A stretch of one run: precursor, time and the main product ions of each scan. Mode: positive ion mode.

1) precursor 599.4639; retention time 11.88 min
226.955:54 293.211:27 294.209:20 330.253:11 362.924:12 596.385:58 597.294:14 597.449:100 597.631:11 599.463:60

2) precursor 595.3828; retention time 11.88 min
226.952:13 258.157:8 268.306:10 282.321:8 293.208:20 327.222:8 362.921:10 525.288:6 593.429:8 595.380:100

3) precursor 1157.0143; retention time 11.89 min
158.966:7 226.952:16 362.926:9 430.909:10 474.946:6 494.564:100 494.658:7 495.564:18 496.571:14 1157.010:13

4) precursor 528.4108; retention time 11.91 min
147.116:14 158.968:29 226.950:71 466.532:21 525.287:50 525.601:26 526.297:29 526.555:32 526.827:17 528.409:100

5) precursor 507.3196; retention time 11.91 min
222.960:33 232.975:46 286.314:33 309.196:35 437.234:82 441.297:59 493.551:51 504.276:32 504.517:100 505.379:33

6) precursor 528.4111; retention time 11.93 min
226.953:44 312.324:12 340.351:21 455.251:10 509.831:10 525.289:45 525.605:31 526.293:27 526.557:50 528.411:100

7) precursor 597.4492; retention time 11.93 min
158.965:14 226.954:18 243.123:11 293.207:31 327.234:13 430.912:8 527.407:20 595.379:100 595.650:12 597.451:60

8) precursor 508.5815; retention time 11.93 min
420.495:10 441.297:12 442.305:9 464.402:10 505.422:14 505.526:17 505.835:12 506.319:9 506.527:18 508.581:100

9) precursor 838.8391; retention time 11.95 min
226.950:100 265.963:17 362.927:31 430.914:30 498.906:17 566.886:48 634.877:38 702.866:35 770.842:20 771.502:23

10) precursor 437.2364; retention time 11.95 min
154.170:6 210.979:4 298.167:5 301.016:5 320.867:5 406.713:5 434.286:7 435.243:7 435.308:5 437.235:100

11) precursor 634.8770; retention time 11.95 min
158.964:64 226.951:100 319.228:31 362.927:58 364.924:13 430.912:78 432.915:13 463.372:14 498.903:13 503.406:15

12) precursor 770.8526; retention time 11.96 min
158.965:40 226.952:100 231.104:13 265.965:12 362.925:14 430.911:56 498.906:58 566.890:30 567.897:14 634.879:20

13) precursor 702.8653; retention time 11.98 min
158.964:33 226.951:65 362.926:46 430.914:100 431.927:10 498.905:26 566.891:12 634.892:13 699.445:23 700.453:29

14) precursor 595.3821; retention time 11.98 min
226.949:14 230.926:9 282.317:11 509.286:13 525.287:24 526.287:9 539.586:10 592.461:10 593.420:9 595.383:100

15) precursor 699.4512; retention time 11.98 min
158.964:23 226.951:100 311.296:14 362.923:21 430.914:76 498.901:20 696.648:16 697.457:16 697.617:15 699.451:48

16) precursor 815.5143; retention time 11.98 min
129.983:8 150.128:8 226.952:13 265.962:13 470.783:9 482.332:9 494.569:9 503.396:10 522.596:11 815.515:100

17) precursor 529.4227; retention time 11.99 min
158.965:15 226.950:23 340.356:8 363.155:8 526.291:17 526.475:15 526.545:7 527.408:11 527.559:10 529.421:100

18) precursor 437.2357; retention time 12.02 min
252.873:4 267.836:4 301.136:4 315.152:4 371.137:5 434.248:7 434.285:12 435.289:6 435.388:4 437.233:100

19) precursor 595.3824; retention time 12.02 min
226.949:13 282.319:11 294.939:11 492.554:11 525.286:21 526.285:12 529.422:52 530.423:17 538.597:9 595.380:100

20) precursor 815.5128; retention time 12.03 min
158.964:15 226.952:24 323.209:10 430.912:14 440.940:11 456.852:10 507.289:10 517.285:11 695.889:11 815.515:100

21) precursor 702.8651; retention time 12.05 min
129.983:14 158.965:46 226.950:100 362.925:19 430.916:77 432.922:14 498.900:18 529.424:17 566.899:24 699.613:14

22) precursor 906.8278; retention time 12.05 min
226.951:100 362.926:29 538.248:29 565.238:32 626.262:18 634.881:32 702.862:27 770.854:36 903.566:62 904.561:59

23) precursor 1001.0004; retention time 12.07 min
226.949:15 362.925:5 430.914:2 494.565:100 495.570:34 496.571:6 529.425:3 530.434:3 702.862:2

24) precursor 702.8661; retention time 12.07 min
158.965:25 226.950:100 227.952:17 265.961:14 294.941:18 362.927:51 430.912:71 498.900:41 529.422:15 566.887:17

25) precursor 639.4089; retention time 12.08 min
136.111:31 158.965:9 226.949:9 265.960:12 287.146:9 363.929:12 529.411:8 569.321:12 570.318:13 639.408:100

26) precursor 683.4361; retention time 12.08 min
173.076:17 174.082:8 226.955:7 305.257:6 341.351:5 379.086:5 435.212:6 615.477:6 681.377:9 683.434:100

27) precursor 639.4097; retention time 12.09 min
120.084:7 130.158:11 136.110:19 226.950:13 432.928:6 530.423:9 545.259:6 569.317:13 637.390:9 639.407:100

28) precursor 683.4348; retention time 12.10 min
158.962:8 173.080:8 226.951:9 247.209:6 328.932:6 552.617:6 613.337:10 666.447:6 681.447:9 683.435:100

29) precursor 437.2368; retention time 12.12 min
184.886:5 256.256:5 273.845:4 282.957:4 300.962:4 357.690:6 435.010:4 435.222:5 435.337:4 437.237:100

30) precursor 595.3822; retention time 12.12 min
184.888:13 226.952:14 231.177:10 282.314:14 362.931:9 525.293:37 529.426:10 593.376:9 593.445:10 595.383:100

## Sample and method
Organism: Cyanobacteria
MS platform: maXis
Preparation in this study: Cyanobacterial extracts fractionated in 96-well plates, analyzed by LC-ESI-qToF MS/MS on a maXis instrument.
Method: LC-ESI-qToF MS/MS, maXis
Data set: Cyanobacteria
